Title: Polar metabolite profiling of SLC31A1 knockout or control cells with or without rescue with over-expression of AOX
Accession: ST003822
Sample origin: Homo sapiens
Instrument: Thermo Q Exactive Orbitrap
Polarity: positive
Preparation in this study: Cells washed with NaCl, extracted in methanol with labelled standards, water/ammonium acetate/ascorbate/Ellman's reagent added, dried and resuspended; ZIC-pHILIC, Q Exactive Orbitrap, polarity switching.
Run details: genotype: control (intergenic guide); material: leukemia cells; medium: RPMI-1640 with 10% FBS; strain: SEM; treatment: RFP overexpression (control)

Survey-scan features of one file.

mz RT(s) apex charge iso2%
186.113 161 5.1e4 - -
457.303 161 5.0e4 - -
904.585 162 2.1e5 1 30
446.991 162 1.9e5 - -
442.036 162 1.2e5 - -
298.096 162 1.2e5 - -
299.086 162 1.0e5 - -
870.989 162 9.7e4 - -
351.165 162 9.2e4 - -
105.033 162 8.6e4 - -
360.180 162 6.8e4 - -
228.087 162 6.4e4 - -
293.124 162 6.3e4 - -
740.518 162 4.8e4 - -
860.606 162 4.7e4 - -
434.311 164 3.3e5 1 -
474.008 164 2.9e5 1 -
111.055 164 2.2e5 - -
251.102 164 1.7e5 - -
87.399 164 1.4e5 - -
554.104 164 8.9e4 - -
792.584 164 8.1e4 - -
731.538 164 6.7e4 - -
352.159 164 6.3e4 - -
762.519 164 6.0e4 - -
227.066 164 5.7e4 - -
90.066 164 5.5e4 - -
700.565 164 5.5e4 - -
863.621 164 5.2e4 - -
290.269 164 4.8e4 - -
128.051 165 3.5e5 - -
166.090 165 3.2e5 - -
278.113 165 2.0e5 - -
475.073 165 8.6e4 - -
209.092 165 7.6e4 - -
229.070 165 7.5e4 - -
812.538 165 7.2e4 - -
761.986 165 6.9e4 - -
237.042 165 6.1e4 - -
341.042 165 5.8e4 - -
248.103 165 5.1e4 - -
151.050 165 4.7e4 - -
801.613 165 4.5e4 - -
131.060 167 1.4e5 - -
168.104 167 1.3e5 - -
148.063 167 8.3e4 - -
704.518 167 7.4e4 - -
118.050 167 7.0e4 - -
134.081 168 2.0e5 - -
197.092 168 2.0e5 - -
267.097 168 9.7e4 - -
229.154 168 7.7e4 - -
355.063 168 7.1e4 - -
199.071 168 6.2e4 - -
237.087 168 6.2e4 - -
134.047 168 5.3e4 - -
239.128 168 5.0e4 - -
216.050 168 4.9e4 - -
294.227 168 4.5e4 - -
162.103 170 3.2e5 - -
146.980 170 2.9e5 - -
196.060 170 2.4e5 - -
271.092 170 1.9e5 - -
311.185 170 1.6e5 - -
278.074 170 1.5e5 - -
208.154 170 1.5e5 - -
273.060 170 1.5e5 - -
332.330 170 1.4e5 - -
158.081 170 1.3e5 - -
157.170 170 7.6e4 - -
365.094 170 7.2e4 - -
339.081 170 6.8e4 - -
90.055 170 5.7e4 - -
701.552 170 5.6e4 - -
264.159 170 5.2e4 - -
174.112 170 4.6e4 - -
371.107 170 4.0e4 - -
268.129 171 2.8e5 - -
264.078 171 1.9e5 1 36
141.055 171 1.2e5 - -
166.155 171 1.1e5 - -
524.097 171 9.2e4 - -
160.097 171 4.9e4 - -
304.299 173 4.1e5 1 -
500.196 173 1.4e5 - -
168.065 174 2.9e5 - -
170.118 174 1.9e5 - -
393.158 174 8.4e4 - -
357.087 174 7.4e4 - -
171.065 174 6.3e4 - -
340.112 176 2.2e5 - -
721.502 176 9.0e4 - -
142.123 176 7.7e4 - -
370.045 176 6.8e4 - -
185.045 176 6.3e4 - -
141.066 177 3.2e5 - -
188.128 177 9.6e4 - -
184.084 177 7.9e4 - -
216.196 177 5.6e4 - -
297.107 179 3.5e5 - -
104.071 179 3.1e5 - -
176.071 179 2.6e5 - -
498.879 179 1.6e5 - -
253.082 179 1.3e5 - -
280.128 179 1.1e5 - -
170.092 179 9.8e4 - -
298.139 179 8.3e4 - -
472.914 179 6.6e4 - -
445.107 179 6.4e4 - -
496.339 179 5.2e4 - -
170.045 180 2.7e5 - -
296.123 180 2.2e5 - -
188.092 180 2.1e5 - -
239.102 180 1.8e5 - -
218.102 180 1.5e5 - -
198.076 180 1.1e5 - -
243.112 180 1.1e5 - -
199.108 180 1.1e5 - -
168.101 180 8.9e4 - -
339.128 180 8.6e4 - -
380.036 180 6.1e4 - -
255.109 180 5.6e4 - -
114.055 180 4.6e4 - -
136.087 182 3.8e5 - -
626.009 182 1.8e5 - -
140.071 182 1.2e5 - -
309.126 182 9.3e4 - -
281.113 182 5.7e4 - -
310.110 182 5.1e4 - -
258.097 182 4.9e4 - -
128.143 182 4.0e4 - -
303.070 183 1.4e5 - -
327.118 183 1.2e5 - -
633.022 183 9.1e4 - -
907.886 183 8.7e4 - -
240.086 183 8.3e4 - -
289.103 183 8.3e4 - -
164.082 183 7.8e4 - -
388.253 183 6.5e4 - -
162.076 185 3.1e5 - -
910.845 185 1.8e5 1 48
211.071 185 1.8e5 - -
269.113 185 1.8e5 - -
205.082 185 1.7e5 - -
130.050 185 1.6e5 - -
279.058 185 1.5e5 - -
523.955 185 1.4e5 - -
246.170 185 1.3e5 - -
187.071 185 1.2e5 - -
196.108 185 9.7e4 - -
268.093 185 8.5e4 - -
900.854 185 8.4e4 - -
268.118 185 8.1e4 - -
128.071 185 8.0e4 - -
267.145 185 7.2e4 - -
382.069 185 5.2e4 - -
271.045 186 2.5e5 - -
255.097 186 2.0e5 - -
894.846 186 1.5e5 1 54
245.194 186 8.1e4 - -
344.226 186 7.8e4 - -
224.103 186 7.5e4 - -
327.034 186 5.9e4 - -
188.080 186 5.3e4 - -
905.889 188 2.2e5 1 -
166.040 188 1.4e5 - -
144.066 188 1.2e5 - -
599.056 188 9.5e4 - -
225.087 188 8.7e4 - -
532.015 188 7.6e4 - -
147.076 188 6.5e4 - -
97.076 188 5.9e4 - -
180.175 188 5.7e4 - -
158.118 188 5.4e4 - -
311.087 188 5.0e4 - -
355.063 188 4.5e4 - -
217.071 188 4.3e4 - -
482.904 189 2.7e5 - -
311.073 189 2.2e5 - -
288.119 189 1.2e5 - -
266.113 189 1.1e5 - -
213.098 189 9.3e4 - -
259.092 189 7.4e4 - -
283.175 189 7.4e4 - -
196.097 189 7.0e4 - -
207.018 189 6.8e4 - -
206.102 189 6.7e4 - -
245.113 189 6.2e4 - -
313.143 189 5.5e4 - -
231.124 189 5.4e4 - -
149.077 189 4.4e4 - -
97.652 189 4.3e4 - -
102.068 191 1.4e5 - -
166.042 191 1.3e5 - -
202.180 191 8.7e4 - -
166.050 191 8.6e4 - -
140.082 191 5.6e4 - -
373.123 192 3.6e5 1 -
185.101 192 2.8e5 - -
329.097 192 1.7e5 - -
